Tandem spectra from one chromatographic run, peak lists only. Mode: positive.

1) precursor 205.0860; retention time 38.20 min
116.914 11
135.137 18
142.061 12
144.997 32
149.103 100
163.176 31
169.056 7
177.189 18
187.207 40
188.177 32

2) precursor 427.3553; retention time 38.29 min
129.055 9
185.099 31
269.210 100
287.225 20
297.239 16
315.282 48
353.311 11
371.334 12
409.352 47
410.398 12

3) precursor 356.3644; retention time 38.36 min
209.179 8
268.212 16
270.304 10
295.270 12
296.365 22
301.245 8
314.296 7
321.300 7
338.405 100
339.339 55

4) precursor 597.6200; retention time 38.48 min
298.284 53
299.312 100
300.331 55
512.388 3
519.587 3
537.519 4
538.475 2
539.362 3
579.464 8
580.506 13

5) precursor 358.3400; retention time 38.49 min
81.111 4
105.116 12
123.167 6
221.198 14
239.197 100
298.280 95
299.258 6
314.792 6
340.357 49
341.237 16

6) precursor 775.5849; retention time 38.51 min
184.049 22
399.233 16
478.354 27
529.478 19
690.831 17
715.555 28
716.521 19
739.589 14
757.664 100
758.581 42

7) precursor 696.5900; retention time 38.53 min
399.286 16
577.579 21
598.556 20
599.568 100
609.443 20
636.554 13
638.492 11
661.390 8
678.594 30
679.577 43

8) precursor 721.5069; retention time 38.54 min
123.042 4
184.073 100
185.077 10
199.134 3
320.086 3
464.226 4
623.504 4
644.411 3
682.437 3
686.667 3

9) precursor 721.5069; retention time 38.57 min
184.176 29
591.489 19
597.610 39
606.656 49
623.597 85
663.666 16
686.335 16
702.611 17
703.597 100
704.636 46

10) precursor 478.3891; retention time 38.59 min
295.147 8
371.196 8
391.313 6
393.105 6
418.373 8
423.351 7
442.388 10
443.311 10
459.737 7
461.375 100

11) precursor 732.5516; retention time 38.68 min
184.017 100
184.908 3
547.389 4
591.660 2
647.261 3
674.645 6
696.580 3
714.014 3
714.734 10
715.544 15

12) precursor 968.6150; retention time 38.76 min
626.475 5
788.684 14
806.661 9
828.714 4
876.605 6
883.572 13
884.648 4
908.559 4
950.686 100
951.585 7

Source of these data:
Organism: Homo sapiens
MS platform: LTQ Orbitrap Velos
Preparation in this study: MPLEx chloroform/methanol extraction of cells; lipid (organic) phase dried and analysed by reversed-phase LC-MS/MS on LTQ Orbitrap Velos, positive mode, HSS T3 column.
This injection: method: lipidomics, positive mode, LC-MS/MS, LTQ Orbitrap Velos; extract: MPLEx chloroform/methanol, lipid phase; material: primary human airway epithelial cells; time: 0 h; treatment: mock infection
Study: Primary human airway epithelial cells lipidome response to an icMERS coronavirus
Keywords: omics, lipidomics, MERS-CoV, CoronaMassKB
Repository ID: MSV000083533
